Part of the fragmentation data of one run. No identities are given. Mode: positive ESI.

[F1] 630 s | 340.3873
{135.008, 980}
{197.078, 642}
{218.970, 892}
{223.237, 624}
{271.314, 731}
{273.146, 999}
{279.198, 660}
{325.179, 713}
{327.201, 481}
{338.338, 713}

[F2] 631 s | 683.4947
{151.072, 412}
{158.966, 999}
{165.014, 412}
{171.014, 422}
{183.103, 495}
{226.949, 721}
{227.951, 453}
{243.126, 443}
{247.017, 464}
{271.845, 505}
{309.003, 495}
{342.010, 515}
{362.932, 484}
{379.912, 515}
{430.895, 515}
{434.895, 464}
{442.875, 422}
{465.130, 608}
{465.344, 422}
{544.251, 412}
{613.351, 412}
{614.352, 443}
{620.399, 433}
{632.663, 474}
{640.536, 422}
{675.569, 453}
{680.449, 824}
{681.611, 505}

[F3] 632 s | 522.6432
{184.894, 506}
{219.091, 493}
{222.145, 506}
{226.962, 706}
{252.874, 613}
{270.315, 999}
{318.897, 559}
{318.922, 479}
{364.198, 559}
{365.932, 546}
{381.283, 533}
{385.167, 466}
{388.851, 493}
{442.317, 679}
{455.302, 346}
{463.257, 586}
{469.225, 479}
{476.378, 533}
{479.062, 653}
{487.774, 639}
{491.808, 599}
{493.548, 506}
{503.319, 519}
{508.421, 573}
{519.560, 533}
{520.359, 493}
{520.441, 493}

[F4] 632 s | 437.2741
{184.888, 623}
{197.075, 597}
{209.113, 545}
{215.767, 493}
{230.957, 480}
{252.881, 571}
{266.962, 519}
{288.918, 506}
{300.968, 493}
{309.129, 999}
{320.860, 506}
{365.331, 480}
{371.158, 960}
{434.286, 480}
{435.213, 960}
{435.292, 311}

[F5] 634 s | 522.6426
{90.971, 405}
{108.083, 362}
{117.078, 353}
{134.092, 422}
{181.950, 301}
{184.888, 999}
{186.088, 327}
{252.873, 267}
{270.315, 318}
{320.874, 430}
{381.283, 370}
{385.077, 318}
{388.852, 293}
{395.167, 370}
{411.852, 379}
{436.191, 336}
{441.296, 258}
{442.288, 310}
{456.836, 310}
{480.941, 388}
{486.276, 430}
{498.957, 482}
{503.285, 336}
{507.452, 344}
{519.828, 456}
{520.395, 448}

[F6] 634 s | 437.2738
{98.876, 428}
{188.108, 999}
{301.206, 428}
{315.163, 738}
{320.865, 345}
{331.181, 488}
{339.208, 535}
{359.206, 440}
{369.148, 476}
{371.167, 512}
{372.163, 524}
{375.198, 524}
{376.213, 595}
{379.187, 428}
{380.160, 428}
{388.838, 428}
{434.206, 416}
{434.297, 595}
{435.225, 524}
{435.287, 666}

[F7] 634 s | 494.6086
{158.961, 423}
{161.020, 182}
{207.097, 261}
{214.080, 271}
{226.949, 999}
{228.125, 246}
{242.285, 226}
{246.907, 197}
{270.310, 207}
{294.942, 330}
{352.109, 221}
{353.106, 202}
{354.278, 187}
{362.921, 379}
{363.776, 241}
{367.147, 212}
{378.819, 197}
{395.725, 261}
{430.906, 251}
{433.120, 221}
{439.193, 192}
{449.213, 197}
{455.307, 354}
{457.347, 276}
{463.766, 276}
{491.238, 280}
{492.292, 241}
{492.465, 217}

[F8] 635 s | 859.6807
{145.050, 40}
{226.952, 72}
{243.944, 50}
{246.020, 36}
{310.912, 33}
{317.168, 32}
{362.925, 32}
{371.169, 34}
{441.296, 999}
{442.300, 305}
{482.316, 39}
{511.913, 32}

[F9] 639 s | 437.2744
{129.994, 942}
{184.890, 886}
{185.896, 886}
{242.285, 678}
{251.144, 773}
{269.945, 660}
{315.167, 565}
{319.922, 904}
{320.862, 660}
{371.160, 547}
{372.160, 735}
{434.285, 678}
{434.783, 867}
{435.328, 999}

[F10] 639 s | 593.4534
{117.094, 296}
{173.078, 981}
{174.081, 591}
{175.088, 497}
{177.818, 325}
{184.890, 278}
{195.063, 538}
{213.076, 266}
{226.954, 290}
{257.271, 266}
{333.155, 260}
{365.194, 290}
{366.915, 343}
{419.207, 290}
{441.295, 296}
{442.310, 266}
{456.833, 556}
{458.958, 266}
{460.904, 266}
{471.561, 254}
{521.172, 278}
{525.288, 999}
{525.833, 408}
{526.303, 272}
{528.316, 313}
{533.374, 290}
{566.935, 254}
{591.388, 366}

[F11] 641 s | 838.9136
{90.975, 83}
{158.963, 113}
{218.926, 73}
{226.952, 999}
{227.959, 81}
{280.093, 78}
{294.942, 115}
{321.136, 72}
{362.927, 118}
{375.091, 72}
{430.914, 113}
{433.071, 86}
{438.509, 78}
{441.294, 289}
{442.304, 156}
{459.329, 99}
{501.391, 77}
{537.896, 86}
{546.017, 72}
{566.890, 322}
{567.885, 129}
{634.860, 93}
{702.871, 195}
{733.967, 94}
{748.275, 75}
{770.841, 137}
{771.491, 104}
{772.490, 112}

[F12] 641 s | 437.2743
{158.963, 460}
{184.886, 999}
{206.972, 529}
{214.258, 400}
{215.106, 370}
{252.875, 370}
{263.946, 410}
{264.192, 360}
{295.856, 350}
{296.329, 380}
{320.864, 270}
{323.108, 450}
{323.806, 390}
{330.027, 370}
{351.113, 350}
{362.915, 480}
{371.167, 579}
{382.177, 579}
{391.953, 470}
{393.207, 370}
{402.240, 500}
{402.771, 450}
{406.703, 440}
{409.239, 370}
{435.270, 460}
{435.313, 539}
{435.414, 519}
{435.755, 410}

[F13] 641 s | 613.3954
{129.989, 478}
{158.961, 999}
{182.904, 469}
{199.050, 356}
{226.946, 678}
{242.918, 374}
{255.165, 347}
{259.081, 391}
{268.297, 478}
{283.263, 408}
{286.100, 374}
{311.292, 339}
{320.873, 486}
{343.193, 469}
{372.163, 434}
{373.139, 339}
{425.148, 469}
{441.295, 339}
{475.306, 391}
{481.146, 417}
{481.282, 391}
{489.313, 347}
{537.383, 460}
{544.237, 347}
{569.487, 347}
{571.265, 365}
{573.383, 452}
{611.422, 695}

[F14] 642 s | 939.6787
{122.094, 155}
{158.967, 209}
{160.125, 172}
{203.141, 155}
{219.174, 489}
{226.952, 598}
{242.921, 199}
{249.113, 162}
{265.963, 189}
{294.943, 260}
{311.291, 155}
{313.303, 165}
{362.922, 256}
{416.200, 148}
{430.907, 250}
{467.210, 152}
{473.264, 182}
{522.594, 999}
{523.593, 287}
{566.885, 152}
{640.456, 152}
{661.411, 307}
{661.578, 159}
{662.413, 155}
{746.892, 203}
{809.889, 199}
{884.740, 159}
{935.632, 230}

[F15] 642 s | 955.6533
{137.127, 322}
{158.963, 338}
{224.232, 346}
{226.950, 999}
{252.875, 322}
{294.936, 314}
{308.901, 363}
{311.291, 330}
{349.127, 354}
{362.923, 628}
{407.240, 395}
{423.954, 314}
{438.230, 346}
{439.134, 363}
{441.310, 322}
{456.280, 371}
{515.883, 346}
{543.058, 346}
{606.259, 395}
{620.320, 330}
{629.194, 346}
{634.892, 395}
{734.328, 346}
{838.837, 346}
{883.527, 363}
{890.575, 354}
{918.664, 322}
{953.683, 371}

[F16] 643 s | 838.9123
{158.967, 208}
{216.934, 86}
{226.952, 999}
{265.963, 139}
{294.936, 145}
{297.095, 95}
{362.925, 240}
{421.235, 153}
{430.914, 647}
{431.907, 105}
{441.291, 165}
{442.302, 152}
{455.336, 81}
{498.898, 340}
{499.904, 137}
{505.110, 79}
{566.887, 839}
{567.898, 81}
{583.883, 79}
{596.270, 87}
{634.874, 408}
{651.493, 105}
{702.866, 712}
{703.863, 115}
{770.850, 195}
{771.485, 155}
{807.521, 87}
{836.625, 81}

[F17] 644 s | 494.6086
{158.966, 863}
{174.948, 280}
{175.124, 310}
{177.110, 341}
{220.939, 272}
{226.949, 999}
{227.129, 885}
{242.284, 545}
{270.315, 492}
{275.099, 378}
{304.784, 310}
{327.180, 287}
{349.268, 371}
{353.267, 560}
{354.780, 280}
{365.182, 287}
{383.161, 386}
{403.354, 303}
{416.054, 280}
{449.174, 287}
{462.010, 272}
{463.284, 348}
{464.293, 386}
{481.259, 325}
{484.447, 325}
{491.283, 371}
{492.365, 287}
{492.549, 303}

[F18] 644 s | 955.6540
{226.948, 999}
{243.135, 263}
{284.302, 263}
{294.939, 263}
{337.136, 283}
{362.930, 447}
{430.915, 506}
{432.052, 296}
{437.197, 250}
{441.305, 263}
{443.108, 243}
{456.849, 316}
{473.008, 388}
{502.865, 368}
{522.595, 283}
{538.550, 289}
{618.981, 276}
{661.370, 329}
{680.756, 243}
{704.871, 243}
{715.297, 243}
{743.426, 283}
{784.088, 263}
{815.564, 283}
{819.798, 342}
{873.576, 250}
{953.599, 421}
{953.669, 460}

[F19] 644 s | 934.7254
{168.964, 266}
{197.972, 246}
{226.949, 999}
{243.938, 371}
{265.965, 291}
{270.913, 251}
{301.185, 246}
{343.133, 226}
{392.000, 236}
{415.175, 346}
{416.180, 226}
{430.912, 582}
{443.297, 291}
{447.905, 256}
{471.226, 412}
{501.392, 226}
{522.610, 422}
{527.300, 381}
{563.215, 226}
{565.002, 231}
{569.229, 241}
{631.401, 226}
{676.352, 226}
{728.783, 296}
{788.558, 236}
{821.526, 231}
{866.830, 286}
{931.647, 422}

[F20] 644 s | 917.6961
{134.022, 200}
{158.963, 404}
{226.950, 999}
{242.925, 422}
{247.946, 204}
{265.963, 223}
{308.971, 204}
{362.917, 213}
{394.929, 223}
{415.178, 291}
{430.913, 527}
{441.299, 245}
{442.309, 200}
{471.236, 304}
{494.568, 422}
{495.565, 631}
{496.568, 227}
{496.669, 209}
{498.885, 218}
{501.391, 613}
{502.391, 241}
{530.398, 204}
{554.892, 209}
{583.366, 200}
{644.919, 245}
{677.982, 213}
{749.429, 427}
{789.982, 281}

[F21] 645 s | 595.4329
{158.964, 415}
{174.075, 405}
{175.085, 462}
{186.884, 396}
{221.131, 453}
{226.955, 867}
{227.945, 415}
{233.097, 490}
{243.119, 443}
{243.939, 556}
{284.302, 396}
{309.185, 509}
{362.920, 556}
{363.256, 528}
{393.065, 424}
{413.250, 405}
{421.254, 405}
{430.982, 471}
{463.192, 424}
{473.108, 424}
{515.820, 424}
{525.286, 792}
{525.432, 415}
{526.299, 999}
{592.379, 980}
{592.869, 415}
{593.401, 594}
{593.450, 434}

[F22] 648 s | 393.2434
{151.041, 611}
{158.971, 999}
{189.092, 641}
{219.062, 626}
{223.098, 626}
{223.925, 582}
{226.961, 641}
{236.093, 552}
{252.141, 597}
{298.151, 597}
{307.183, 566}
{325.061, 537}
{356.289, 566}
{362.188, 835}
{391.149, 492}
{391.196, 433}
{391.233, 716}
{391.277, 566}

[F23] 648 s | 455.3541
{144.072, 264}
{175.016, 590}
{184.884, 228}
{210.041, 233}
{226.951, 238}
{243.948, 274}
{249.909, 253}
{252.879, 253}
{289.104, 238}
{320.862, 507}
{323.888, 248}
{330.175, 259}
{353.275, 331}
{369.186, 233}
{375.226, 233}
{388.282, 243}
{413.315, 259}
{415.298, 238}
{419.243, 243}
{433.121, 248}
{435.352, 259}
{452.204, 274}
{452.240, 295}
{453.204, 668}
{453.243, 631}
{453.293, 999}
{453.521, 368}
{453.794, 378}

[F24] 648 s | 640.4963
{158.963, 853}
{159.976, 475}
{199.092, 560}
{218.923, 536}
{255.245, 572}
{283.282, 682}
{283.323, 621}
{284.279, 609}
{285.276, 743}
{291.226, 500}
{299.964, 597}
{306.890, 950}
{311.294, 487}
{430.929, 500}
{451.185, 475}
{472.901, 500}
{488.834, 572}
{498.895, 694}
{520.573, 524}
{570.318, 707}
{571.365, 609}
{636.890, 512}
{637.386, 475}
{637.965, 999}
{638.322, 658}
{638.389, 560}
{638.468, 828}
{638.672, 536}

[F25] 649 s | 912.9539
{99.989, 50}
{200.955, 52}
{226.952, 243}
{283.947, 53}
{287.151, 58}
{313.219, 56}
{362.931, 57}
{391.890, 48}
{437.876, 59}
{441.303, 79}
{469.924, 50}
{478.505, 54}
{494.566, 999}
{495.332, 55}
{495.474, 51}
{495.569, 599}
{496.576, 66}
{498.913, 81}
{507.152, 69}
{522.593, 76}
{566.875, 53}
{617.365, 58}
{723.738, 52}
{753.314, 57}
{780.886, 53}
{845.615, 52}
{846.336, 63}
{909.898, 51}

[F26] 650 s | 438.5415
{94.120, 596}
{139.038, 741}
{149.020, 564}
{190.084, 629}
{214.252, 612}
{220.912, 612}
{240.267, 677}
{242.286, 661}
{247.198, 580}
{270.315, 677}
{275.949, 564}
{279.121, 645}
{305.122, 725}
{309.311, 725}
{313.173, 677}
{314.972, 918}
{315.155, 999}
{322.861, 725}
{357.161, 580}
{359.247, 741}
{371.164, 532}
{373.239, 596}
{379.114, 693}
{380.444, 661}
{399.200, 596}
{406.747, 580}
{436.445, 564}
{436.969, 645}

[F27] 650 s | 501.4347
{158.964, 393}
{181.081, 114}
{184.889, 169}
{186.885, 87}
{215.098, 101}
{226.950, 999}
{227.952, 199}
{237.232, 89}
{249.117, 126}
{252.865, 91}
{275.123, 107}
{277.160, 128}
{280.276, 105}
{294.940, 197}
{299.003, 89}
{320.865, 183}
{345.197, 98}
{362.926, 146}
{365.209, 94}
{388.852, 156}
{433.208, 91}
{433.241, 117}
{437.239, 87}
{498.566, 98}
{499.284, 87}
{499.335, 107}
{499.377, 96}
{499.575, 87}

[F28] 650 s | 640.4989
{129.989, 404}
{150.975, 294}
{158.963, 573}
{165.012, 323}
{184.890, 316}
{216.926, 367}
{226.954, 999}
{230.939, 330}
{251.191, 286}
{252.163, 316}
{283.263, 617}
{303.941, 301}
{311.281, 323}
{311.306, 301}
{362.925, 441}
{367.964, 338}
{433.995, 286}
{471.091, 492}
{486.197, 352}
{497.233, 345}
{569.308, 522}
{576.896, 323}
{637.360, 345}
{637.432, 294}
{637.970, 316}
{638.237, 294}
{638.443, 441}
{640.495, 448}

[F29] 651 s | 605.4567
{116.077, 125}
{122.101, 114}
{158.962, 159}
{161.061, 152}
{179.072, 366}
{189.053, 203}
{190.062, 198}
{200.952, 109}
{201.121, 107}
{207.066, 209}
{225.074, 999}
{226.085, 123}
{226.952, 107}
{227.075, 116}
{265.957, 132}
{321.128, 203}
{334.955, 118}
{379.974, 116}
{401.938, 278}
{433.252, 323}
{434.260, 180}
{491.325, 137}
{493.275, 312}
{533.418, 116}
{545.378, 371}
{546.383, 127}
{591.358, 118}
{603.481, 109}

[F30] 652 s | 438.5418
{189.051, 393}
{214.254, 983}
{215.112, 295}
{235.058, 434}
{236.980, 451}
{242.289, 426}
{253.873, 328}
{264.930, 287}
{270.309, 385}
{291.681, 352}
{300.965, 532}
{304.903, 287}
{315.155, 311}
{316.152, 344}
{320.894, 320}
{369.110, 344}
{371.158, 999}
{373.308, 328}
{391.894, 385}
{393.333, 320}
{414.287, 311}
{430.065, 360}
{430.912, 311}
{434.858, 442}
{434.957, 459}
{435.285, 344}
{435.838, 303}
{436.919, 303}

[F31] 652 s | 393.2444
{151.148, 539}
{158.957, 382}
{163.100, 562}
{173.123, 539}
{226.951, 999}
{315.169, 427}
{325.057, 528}
{334.245, 494}
{353.189, 573}
{365.422, 539}
{390.265, 494}
{391.163, 651}
{391.209, 427}
{391.269, 427}

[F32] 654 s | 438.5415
{129.986, 366}
{188.100, 387}
{214.975, 394}
{226.954, 345}
{227.195, 352}
{242.284, 999}
{266.133, 359}
{283.937, 359}
{301.975, 464}
{303.938, 478}
{315.155, 457}
{345.220, 443}
{359.142, 394}
{364.084, 359}
{371.160, 844}
{372.187, 394}
{406.216, 387}
{436.282, 535}

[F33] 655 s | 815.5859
{158.962, 217}
{174.940, 224}
{210.939, 199}
{226.952, 999}
{242.926, 192}
{337.155, 217}
{362.923, 402}
{371.089, 199}
{378.905, 257}
{379.915, 217}
{381.299, 217}
{430.913, 674}
{455.308, 771}
{456.314, 228}
{494.579, 188}
{498.894, 188}
{540.889, 221}
{610.922, 279}
{651.866, 192}
{676.866, 224}
{677.782, 199}
{747.556, 246}
{770.844, 196}
{811.558, 268}
{812.592, 253}
{813.474, 235}
{813.535, 224}
{813.687, 210}

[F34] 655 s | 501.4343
{144.077, 72}
{151.129, 61}
{158.965, 185}
{159.966, 65}
{175.016, 56}
{184.889, 189}
{185.833, 73}
{189.081, 67}
{226.951, 999}
{227.195, 56}
{227.956, 109}
{228.962, 62}
{232.978, 94}
{265.961, 64}
{279.135, 72}
{294.940, 80}
{297.001, 61}
{299.017, 76}
{301.130, 73}
{320.868, 78}
{342.272, 75}
{362.924, 232}
{413.243, 59}
{430.911, 58}
{437.238, 103}
{476.946, 67}
{499.237, 69}
{499.300, 67}

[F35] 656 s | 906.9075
{125.106, 97}
{145.125, 85}
{158.965, 183}
{226.951, 999}
{242.934, 91}
{312.293, 110}
{315.156, 100}
{362.925, 367}
{430.915, 227}
{456.321, 95}
{471.287, 105}
{486.847, 86}
{494.566, 435}
{495.573, 120}
{498.901, 245}
{519.252, 113}
{522.614, 88}
{583.887, 134}
{605.946, 91}
{634.874, 311}
{635.873, 166}
{702.867, 347}
{704.424, 86}
{770.849, 290}
{838.840, 100}
{903.563, 403}
{904.558, 427}
{904.633, 117}

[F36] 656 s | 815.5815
{141.951, 464}
{150.125, 464}
{184.882, 412}
{200.953, 474}
{204.110, 443}
{226.949, 999}
{242.927, 443}
{243.940, 474}
{270.970, 453}
{300.975, 608}
{306.901, 484}
{382.306, 412}
{385.232, 639}
{387.228, 453}
{399.237, 546}
{455.314, 793}
{472.904, 453}
{474.929, 443}
{514.398, 494}
{530.326, 464}
{544.772, 412}
{611.953, 443}
{634.888, 412}
{699.500, 443}
{706.549, 608}
{802.863, 494}
{813.545, 443}
{813.639, 989}

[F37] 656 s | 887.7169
{135.001, 78}
{158.961, 54}
{217.119, 77}
{226.953, 100}
{227.951, 56}
{277.028, 59}
{339.095, 56}
{358.143, 59}
{362.928, 54}
{420.904, 55}
{439.506, 68}
{447.902, 87}
{452.530, 54}
{454.968, 65}
{455.312, 999}
{456.313, 315}
{457.264, 83}
{457.320, 143}
{469.907, 65}
{471.286, 59}
{497.338, 78}
{498.900, 81}
{566.904, 64}
{670.794, 59}
{733.434, 58}
{815.520, 61}
{884.701, 72}
{885.564, 77}

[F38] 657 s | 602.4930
{107.088, 331}
{112.896, 316}
{171.100, 401}
{173.077, 999}
{179.081, 464}
{181.087, 359}
{189.057, 373}
{207.029, 345}
{207.064, 563}
{225.077, 324}
{226.951, 563}
{232.129, 415}
{265.967, 345}
{265.997, 338}
{302.109, 345}
{327.901, 316}
{334.209, 450}
{401.935, 612}
{411.273, 549}
{430.917, 401}
{466.862, 324}
{490.325, 373}
{491.319, 492}
{555.855, 331}
{573.336, 352}
{599.345, 457}
{600.319, 528}
{600.427, 703}

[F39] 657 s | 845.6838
{158.964, 538}
{207.101, 354}
{218.915, 390}
{224.945, 418}
{226.953, 999}
{226.994, 404}
{265.955, 333}
{266.962, 347}
{270.970, 340}
{297.108, 361}
{355.009, 361}
{362.918, 772}
{364.886, 340}
{369.301, 333}
{411.235, 368}
{442.109, 333}
{442.318, 468}
{530.839, 354}
{566.883, 333}
{708.248, 368}
{777.800, 390}
{785.594, 645}
{842.769, 425}
{843.381, 376}
{843.514, 744}
{843.610, 496}
{843.699, 567}
{844.133, 354}

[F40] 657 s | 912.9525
{158.961, 58}
{226.951, 107}
{238.733, 58}
{288.921, 54}
{365.761, 53}
{401.271, 65}
{401.933, 62}
{414.786, 71}
{430.916, 70}
{435.199, 84}
{455.277, 58}
{481.073, 59}
{481.557, 74}
{494.564, 999}
{495.567, 486}
{496.570, 79}
{498.914, 54}
{505.558, 61}
{566.898, 55}
{608.875, 76}
{640.391, 68}
{657.485, 67}
{712.884, 62}
{811.644, 80}
{832.310, 55}
{845.607, 53}
{910.661, 92}
{911.063, 65}

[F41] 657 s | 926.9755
{158.963, 103}
{200.952, 62}
{226.952, 111}
{227.198, 60}
{227.948, 55}
{242.928, 54}
{243.943, 54}
{265.965, 62}
{283.270, 57}
{307.128, 65}
{341.937, 57}
{362.921, 104}
{430.913, 65}
{438.972, 72}
{457.842, 55}
{458.438, 57}
{467.361, 56}
{494.565, 999}
{495.565, 530}
{496.566, 67}
{498.904, 66}
{537.233, 134}
{566.886, 65}
{655.441, 82}
{923.019, 90}
{923.512, 72}
{923.565, 70}
{925.077, 57}

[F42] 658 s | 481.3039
{127.154, 145}
{141.160, 96}
{155.066, 84}
{198.183, 84}
{252.869, 94}
{256.961, 61}
{295.227, 94}
{305.254, 96}
{333.344, 82}
{341.859, 78}
{342.257, 76}
{344.976, 74}
{373.167, 57}
{410.170, 106}
{410.855, 100}
{412.236, 110}
{413.265, 78}
{441.295, 999}
{442.299, 214}
{442.373, 78}
{443.313, 76}
{456.828, 78}
{479.237, 86}

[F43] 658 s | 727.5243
{119.092, 291}
{148.105, 240}
{158.966, 251}
{184.884, 234}
{218.921, 343}
{226.957, 999}
{242.933, 257}
{252.091, 257}
{254.873, 251}
{275.889, 251}
{293.175, 234}
{293.690, 274}
{317.151, 280}
{320.866, 422}
{342.062, 268}
{387.185, 245}
{430.929, 240}
{437.227, 257}
{455.317, 274}
{467.309, 240}
{489.895, 257}
{559.304, 263}
{592.811, 388}
{593.849, 251}
{644.299, 268}
{650.893, 240}
{695.442, 337}
{725.480, 268}

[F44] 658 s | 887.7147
{158.964, 185}
{219.136, 71}
{226.950, 173}
{242.918, 48}
{266.959, 46}
{267.105, 60}
{312.068, 65}
{325.071, 57}
{349.154, 58}
{393.456, 48}
{394.886, 63}
{420.091, 48}
{430.917, 87}
{455.312, 999}
{456.083, 48}
{456.318, 336}
{458.323, 49}
{471.284, 86}
{490.886, 48}
{494.561, 52}
{495.566, 76}
{589.371, 56}
{591.606, 50}
{635.465, 56}
{697.884, 51}
{865.807, 50}
{884.576, 74}
{885.569, 62}

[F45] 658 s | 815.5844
{129.987, 272}
{150.127, 324}
{158.961, 454}
{172.036, 272}
{226.951, 999}
{231.005, 272}
{232.930, 311}
{239.075, 337}
{255.929, 279}
{265.964, 305}
{270.976, 447}
{290.961, 298}
{307.134, 285}
{316.163, 292}
{379.912, 266}
{444.854, 279}
{455.307, 519}
{474.920, 285}
{515.906, 357}
{524.818, 318}
{541.900, 331}
{542.828, 285}
{575.363, 266}
{579.883, 266}
{606.412, 324}
{652.794, 285}
{754.494, 311}
{812.302, 272}

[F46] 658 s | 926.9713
{226.951, 248}
{227.000, 50}
{243.943, 101}
{265.962, 75}
{348.927, 65}
{362.921, 44}
{378.905, 49}
{385.077, 56}
{437.131, 50}
{442.896, 47}
{457.314, 46}
{459.854, 54}
{472.049, 44}
{493.407, 44}
{494.133, 51}
{494.565, 999}
{495.567, 427}
{496.579, 67}
{515.902, 57}
{719.874, 58}
{787.857, 49}
{813.283, 50}
{859.530, 50}
{859.575, 47}
{922.017, 60}
{922.999, 89}
{923.558, 52}
{924.586, 61}

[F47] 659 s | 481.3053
{129.987, 95}
{133.086, 101}
{149.025, 74}
{158.966, 91}
{213.010, 76}
{226.944, 70}
{254.139, 101}
{294.171, 91}
{303.136, 76}
{305.003, 101}
{306.019, 74}
{308.118, 74}
{369.090, 105}
{411.230, 93}
{414.975, 103}
{417.192, 78}
{425.217, 74}
{436.361, 89}
{441.297, 999}
{441.373, 103}
{442.302, 179}
{442.489, 105}
{442.655, 53}
{443.300, 166}
{449.769, 74}
{479.235, 89}
{479.274, 116}
{479.336, 80}

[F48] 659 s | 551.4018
{113.063, 360}
{120.993, 344}
{122.101, 344}
{129.986, 344}
{144.076, 527}
{162.942, 304}
{171.061, 336}
{202.076, 416}
{219.059, 320}
{227.062, 432}
{254.285, 512}
{268.332, 376}
{315.151, 296}
{397.278, 312}
{465.249, 328}
{467.175, 352}
{481.085, 456}
{481.260, 999}
{482.264, 320}
{483.344, 376}
{495.570, 384}
{500.246, 312}
{521.312, 424}
{538.501, 336}
{549.192, 304}
{549.262, 360}
{549.331, 336}
{549.618, 384}

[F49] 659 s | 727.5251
{129.987, 272}
{134.999, 353}
{150.127, 279}
{158.958, 319}
{218.920, 272}
{226.949, 992}
{247.126, 319}
{252.878, 999}
{259.109, 279}
{270.979, 285}
{294.943, 435}
{320.857, 469}
{339.842, 279}
{363.924, 346}
{418.278, 333}
{420.887, 272}
{438.517, 285}
{453.046, 326}
{485.284, 285}
{498.890, 272}
{526.135, 312}
{532.839, 326}
{557.356, 414}
{592.496, 292}
{593.048, 346}
{658.433, 292}
{686.446, 428}
{725.417, 578}

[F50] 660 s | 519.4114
{135.077, 283}
{227.951, 405}
{249.111, 283}
{254.072, 222}
{257.131, 244}
{270.314, 433}
{283.980, 267}
{295.116, 239}
{349.183, 250}
{349.250, 333}
{362.922, 228}
{407.242, 389}
{408.261, 233}
{441.291, 322}
{442.300, 422}
{455.312, 999}
{477.099, 228}
{485.284, 244}
{499.183, 228}
{508.030, 233}
{516.354, 328}
{516.407, 788}
{516.796, 267}
{517.167, 228}
{517.217, 361}
{517.315, 344}
{517.373, 466}
{517.851, 289}

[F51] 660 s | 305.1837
{174.125, 375}
{219.996, 460}
{303.105, 552}
{303.144, 999}

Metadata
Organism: Cyanobacteria
MS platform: maXis
Study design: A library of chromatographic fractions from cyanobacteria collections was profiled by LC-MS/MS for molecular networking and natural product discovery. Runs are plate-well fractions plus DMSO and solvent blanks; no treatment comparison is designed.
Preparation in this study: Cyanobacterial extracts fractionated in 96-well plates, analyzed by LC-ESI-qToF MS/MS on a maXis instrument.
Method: LC-ESI-qToF MS/MS, maXis
Data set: Cyanobacteria
